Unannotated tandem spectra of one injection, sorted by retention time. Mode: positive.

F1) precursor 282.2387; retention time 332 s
mz:264.268 int:1000
mz:121.102 int:907
mz:263.160 int:834
mz:221.043 int:778
mz:265.272 int:759
mz:171.140 int:722
mz:219.139 int:648
mz:220.009 int:648
mz:231.063 int:648
mz:217.061 int:611
mz:280.194 int:611
mz:153.134 int:593
mz:198.950 int:593
mz:252.263 int:574
mz:117.089 int:556
mz:204.117 int:537
mz:237.768 int:426
mz:140.153 int:259

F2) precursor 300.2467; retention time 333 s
mz:282.279 int:1000
mz:283.282 int:268
mz:277.273 int:221
mz:257.244 int:210
mz:264.300 int:206
mz:268.829 int:191
mz:258.260 int:180
mz:122.066 int:173
mz:121.105 int:151
mz:131.005 int:151
mz:211.209 int:140
mz:170.017 int:136
mz:252.271 int:136
mz:253.276 int:136
mz:151.109 int:132
mz:191.794 int:110
mz:265.275 int:107
mz:132.086 int:59

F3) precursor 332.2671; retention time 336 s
mz:330.310 int:1000
mz:137.096 int:947
mz:284.306 int:807
mz:146.931 int:772
mz:296.298 int:754
mz:317.143 int:754
mz:98.894 int:719
mz:312.130 int:719
mz:295.182 int:702
mz:298.302 int:702
mz:315.225 int:702
mz:278.288 int:684
mz:291.022 int:684
mz:263.874 int:667
mz:243.026 int:579
mz:296.329 int:562
mz:314.316 int:562
mz:273.094 int:544

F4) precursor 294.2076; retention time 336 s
mz:160.135 int:1000
mz:161.142 int:421
mz:261.046 int:281
mz:100.083 int:268
mz:259.162 int:262
mz:180.151 int:244
mz:109.092 int:238
mz:275.203 int:183

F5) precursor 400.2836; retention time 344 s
mz:281.247 int:1000
mz:282.256 int:471
mz:292.086 int:355
mz:224.196 int:316
mz:109.104 int:310
mz:134.917 int:303
mz:355.868 int:297
mz:343.142 int:252
mz:398.212 int:252
mz:314.942 int:245
mz:123.081 int:239
mz:362.093 int:239
mz:398.261 int:239
mz:398.326 int:232
mz:262.050 int:213
mz:289.171 int:213
mz:307.214 int:213
mz:315.299 int:206

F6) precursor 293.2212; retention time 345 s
mz:160.136 int:1000
mz:273.217 int:656
mz:291.300 int:462
mz:148.086 int:445
mz:256.137 int:445
mz:291.253 int:420
mz:277.290 int:403
mz:142.126 int:395
mz:261.194 int:395
mz:85.045 int:378
mz:248.181 int:378
mz:274.213 int:378
mz:169.118 int:370
mz:161.140 int:353
mz:140.111 int:328
mz:290.160 int:302
mz:163.030 int:294
mz:275.216 int:286

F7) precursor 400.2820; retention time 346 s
mz:281.248 int:1000
mz:282.252 int:347
mz:357.154 int:252
mz:398.331 int:215
mz:364.050 int:162
mz:237.186 int:145
mz:135.120 int:141
mz:185.080 int:138
mz:378.939 int:138
mz:384.225 int:138
mz:136.923 int:135
mz:267.734 int:135
mz:109.100 int:131
mz:225.118 int:131
mz:227.267 int:128
mz:387.098 int:128
mz:197.041 int:125
mz:275.045 int:111

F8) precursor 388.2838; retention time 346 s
mz:269.247 int:1000
mz:386.347 int:380
mz:270.251 int:365
mz:133.957 int:343
mz:355.178 int:314
mz:299.165 int:299
mz:209.794 int:277
mz:323.221 int:263
mz:255.969 int:256
mz:200.979 int:248
mz:345.139 int:241
mz:279.245 int:234
mz:290.829 int:226
mz:368.949 int:212
mz:195.065 int:183
mz:326.683 int:183
mz:386.206 int:175
mz:310.915 int:80

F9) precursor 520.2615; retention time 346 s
mz:498.484 int:1000
mz:517.312 int:927
mz:247.173 int:909
mz:500.494 int:909
mz:104.108 int:837
mz:505.376 int:818
mz:343.124 int:800
mz:342.229 int:764
mz:461.327 int:764
mz:484.280 int:764
mz:420.215 int:728
mz:307.210 int:673
mz:362.912 int:673
mz:125.005 int:636
mz:502.312 int:636
mz:299.929 int:618
mz:367.231 int:618
mz:385.932 int:618

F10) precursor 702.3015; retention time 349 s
mz:665.870 int:1000
mz:277.135 int:949
mz:597.382 int:915
mz:541.729 int:899
mz:195.129 int:881
mz:155.934 int:847
mz:700.419 int:847
mz:551.864 int:831
mz:699.352 int:813
mz:545.748 int:780
mz:659.809 int:746
mz:504.205 int:729
mz:382.040 int:712
mz:427.759 int:712
mz:669.886 int:712
mz:658.394 int:695
mz:196.767 int:678
mz:329.816 int:661

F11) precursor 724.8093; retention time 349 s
mz:380.902 int:1000
mz:713.941 int:863
mz:407.171 int:843
mz:439.260 int:843
mz:494.334 int:823
mz:550.173 int:823
mz:435.154 int:804
mz:544.363 int:765
mz:681.426 int:765
mz:405.245 int:725
mz:593.954 int:706
mz:658.904 int:667
mz:519.839 int:647
mz:636.731 int:647
mz:637.776 int:647
mz:202.112 int:628
mz:583.683 int:628
mz:536.052 int:608

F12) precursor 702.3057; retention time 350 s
mz:361.004 int:1000
mz:565.410 int:754
mz:418.883 int:723
mz:443.093 int:692
mz:661.082 int:692
mz:674.292 int:692
mz:415.245 int:646
mz:579.378 int:631
mz:684.844 int:631
mz:700.410 int:631
mz:227.207 int:615
mz:690.893 int:615
mz:318.111 int:600
mz:371.177 int:600
mz:699.913 int:600
mz:228.201 int:585
mz:290.185 int:585
mz:605.479 int:585

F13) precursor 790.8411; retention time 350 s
mz:461.156 int:1000
mz:230.993 int:919
mz:517.935 int:871
mz:335.194 int:855
mz:328.931 int:839
mz:748.223 int:839
mz:780.883 int:774
mz:619.079 int:758
mz:619.961 int:758
mz:719.117 int:726
mz:324.027 int:710
mz:707.049 int:710
mz:265.146 int:693
mz:468.669 int:677
mz:200.100 int:661
mz:241.141 int:645
mz:430.913 int:629
mz:610.887 int:629

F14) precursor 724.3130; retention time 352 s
mz:721.923 int:1000
mz:505.287 int:552
mz:525.311 int:523
mz:408.211 int:495
mz:537.292 int:495
mz:657.444 int:486
mz:721.446 int:486
mz:142.009 int:477
mz:153.097 int:458
mz:451.228 int:448
mz:720.466 int:439
mz:550.967 int:421
mz:359.022 int:411
mz:447.865 int:411
mz:600.070 int:411
mz:721.401 int:411
mz:721.366 int:402
mz:228.204 int:383

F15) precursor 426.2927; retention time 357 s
mz:307.266 int:1000
mz:375.711 int:667
mz:329.245 int:630
mz:391.251 int:617
mz:282.972 int:593
mz:212.039 int:556
mz:383.898 int:556
mz:109.110 int:543
mz:338.927 int:543
mz:383.204 int:543
mz:132.994 int:531
mz:263.153 int:531
mz:203.007 int:506
mz:277.201 int:506
mz:357.151 int:506
mz:201.974 int:494
mz:356.853 int:481
mz:359.021 int:481

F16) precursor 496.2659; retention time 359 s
mz:184.080 int:1000
mz:409.133 int:917
mz:423.411 int:834
mz:478.317 int:834
mz:157.097 int:817
mz:227.201 int:800
mz:104.116 int:783
mz:114.133 int:734
mz:311.126 int:734
mz:358.004 int:734
mz:426.357 int:734
mz:443.148 int:734
mz:413.123 int:700
mz:247.035 int:667
mz:441.302 int:650
mz:125.001 int:633
mz:450.066 int:633
mz:357.150 int:600

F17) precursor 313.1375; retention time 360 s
mz:207.758 int:1000
mz:240.008 int:964
mz:241.199 int:964
mz:311.263 int:821
mz:216.087 int:786
mz:221.239 int:768
mz:273.210 int:696
mz:207.122 int:679
mz:258.161 int:679
mz:140.062 int:661
mz:287.155 int:643
mz:107.968 int:607
mz:259.217 int:554

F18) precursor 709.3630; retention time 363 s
mz:574.256 int:1000
mz:474.920 int:887
mz:342.878 int:830
mz:359.211 int:830
mz:521.365 int:830
mz:691.438 int:793
mz:523.330 int:774
mz:135.006 int:755
mz:684.262 int:755
mz:576.160 int:736
mz:706.434 int:736
mz:311.945 int:717
mz:428.207 int:717
mz:517.289 int:698
mz:690.329 int:642
mz:706.109 int:642
mz:307.190 int:623
mz:484.146 int:623

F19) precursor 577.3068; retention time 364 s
mz:469.183 int:1000
mz:427.229 int:982
mz:311.018 int:862
mz:116.097 int:793
mz:336.796 int:776
mz:139.018 int:741
mz:263.183 int:741
mz:357.151 int:741
mz:468.149 int:741
mz:302.957 int:706
mz:351.223 int:706
mz:369.214 int:689
mz:516.067 int:689
mz:562.132 int:689
mz:556.039 int:655
mz:551.295 int:621
mz:241.123 int:603
mz:280.835 int:603

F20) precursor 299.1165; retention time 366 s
mz:133.097 int:1000
mz:173.038 int:873
mz:146.999 int:857
mz:258.254 int:842
mz:275.257 int:809
mz:159.141 int:730
mz:259.054 int:714
mz:282.280 int:714
mz:271.162 int:698
mz:234.056 int:651
mz:205.017 int:603
mz:127.088 int:556
mz:297.245 int:540
mz:171.172 int:524
mz:173.085 int:524
mz:252.274 int:492
mz:257.050 int:476
mz:257.242 int:476

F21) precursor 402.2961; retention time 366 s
mz:283.261 int:1000
mz:372.191 int:557
mz:400.336 int:450
mz:387.232 int:428
mz:163.077 int:374
mz:197.992 int:374
mz:164.901 int:366
mz:289.166 int:351
mz:271.099 int:328
mz:284.273 int:313
mz:285.254 int:282
mz:343.992 int:267
mz:367.247 int:267
mz:382.789 int:267
mz:363.296 int:252
mz:297.767 int:244
mz:246.729 int:237
mz:265.085 int:237

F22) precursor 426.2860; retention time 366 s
mz:322.312 int:1000
mz:215.064 int:671
mz:347.162 int:634
mz:234.107 int:622
mz:323.229 int:622
mz:298.151 int:610
mz:149.098 int:561
mz:307.274 int:549
mz:392.209 int:549
mz:395.072 int:549
mz:405.166 int:525
mz:426.284 int:525
mz:323.315 int:488
mz:357.012 int:476
mz:245.970 int:451
mz:316.237 int:451
mz:212.861 int:439
mz:307.030 int:439

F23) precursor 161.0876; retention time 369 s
mz:120.017 int:1000
mz:101.945 int:983
mz:96.939 int:966
mz:145.939 int:948
mz:120.980 int:845
mz:143.078 int:845
mz:145.077 int:776
mz:139.989 int:621
mz:146.085 int:621
mz:133.079 int:569
mz:159.046 int:552
mz:148.079 int:466

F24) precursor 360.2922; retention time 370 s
mz:342.329 int:1000
mz:300.996 int:866
mz:323.089 int:866
mz:358.154 int:786
mz:112.848 int:760
mz:266.122 int:733
mz:358.295 int:666
mz:276.020 int:627
mz:250.089 int:600
mz:324.324 int:493
mz:209.043 int:466
mz:250.759 int:440
mz:267.268 int:413
mz:294.998 int:360
mz:326.234 int:320
mz:341.310 int:227

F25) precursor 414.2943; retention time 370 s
mz:190.927 int:1000
mz:351.995 int:915
mz:370.875 int:881
mz:291.101 int:814
mz:281.246 int:797
mz:295.269 int:797
mz:203.223 int:763
mz:372.156 int:695
mz:388.278 int:695
mz:296.257 int:644
mz:357.008 int:627
mz:371.147 int:627
mz:105.073 int:611
mz:310.323 int:593
mz:242.004 int:525
mz:371.174 int:475
mz:361.303 int:424
mz:412.388 int:424

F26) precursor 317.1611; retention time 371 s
mz:315.229 int:1000
mz:88.951 int:273
mz:314.993 int:273
mz:137.029 int:267
mz:226.189 int:267
mz:221.222 int:260
mz:135.003 int:255
mz:246.798 int:230
mz:218.849 int:206
mz:252.246 int:176
mz:260.000 int:170
mz:312.937 int:127
mz:191.200 int:36

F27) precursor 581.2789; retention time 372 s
mz:579.358 int:1000
mz:181.104 int:906
mz:524.182 int:906
mz:579.126 int:781
mz:496.306 int:734
mz:561.156 int:719
mz:293.040 int:703
mz:488.979 int:687
mz:224.093 int:640
mz:294.240 int:625
mz:371.182 int:593
mz:574.772 int:593
mz:443.208 int:578
mz:540.190 int:578
mz:577.963 int:562
mz:306.006 int:547
mz:255.238 int:500
mz:542.092 int:484

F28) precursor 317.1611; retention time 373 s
mz:315.225 int:1000
mz:284.824 int:250
mz:202.926 int:237
mz:299.211 int:224
mz:306.271 int:215
mz:315.106 int:189
mz:166.823 int:175
mz:235.043 int:175
mz:249.236 int:167
mz:248.003 int:158
mz:299.145 int:127
mz:315.067 int:123
mz:315.369 int:114
mz:237.012 int:110
mz:299.169 int:105
mz:315.272 int:101

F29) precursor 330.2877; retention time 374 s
mz:312.328 int:1000
mz:313.331 int:493
mz:309.840 int:411
mz:168.090 int:366
mz:282.301 int:366
mz:294.304 int:366
mz:152.134 int:351
mz:289.160 int:351
mz:292.158 int:351
mz:311.323 int:351
mz:109.103 int:336
mz:245.076 int:313
mz:103.037 int:306
mz:170.797 int:306
mz:282.324 int:299
mz:119.088 int:276
mz:212.229 int:269
mz:214.260 int:216

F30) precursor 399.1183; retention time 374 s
mz:283.264 int:1000
mz:319.288 int:210
mz:358.175 int:120
mz:296.297 int:113
mz:380.324 int:113
mz:229.111 int:111
mz:264.962 int:108
mz:177.090 int:97
mz:310.026 int:95
mz:357.110 int:95
mz:291.214 int:93
mz:332.947 int:93
mz:334.783 int:93
mz:229.075 int:88
mz:371.182 int:86
mz:397.298 int:86
mz:160.077 int:83
mz:351.883 int:81

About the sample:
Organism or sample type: Homo sapiens
Instrument: maXis
Study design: Skin swabs from many body sites of two healthy volunteers were analysed by LC-MS/MS to map the molecular composition of the skin surface in 3D. Beauty products used by the subjects and blanks are also included.
Material: skin swab
Clinical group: healthy
Extract: ethanol-water (1:1)
Method: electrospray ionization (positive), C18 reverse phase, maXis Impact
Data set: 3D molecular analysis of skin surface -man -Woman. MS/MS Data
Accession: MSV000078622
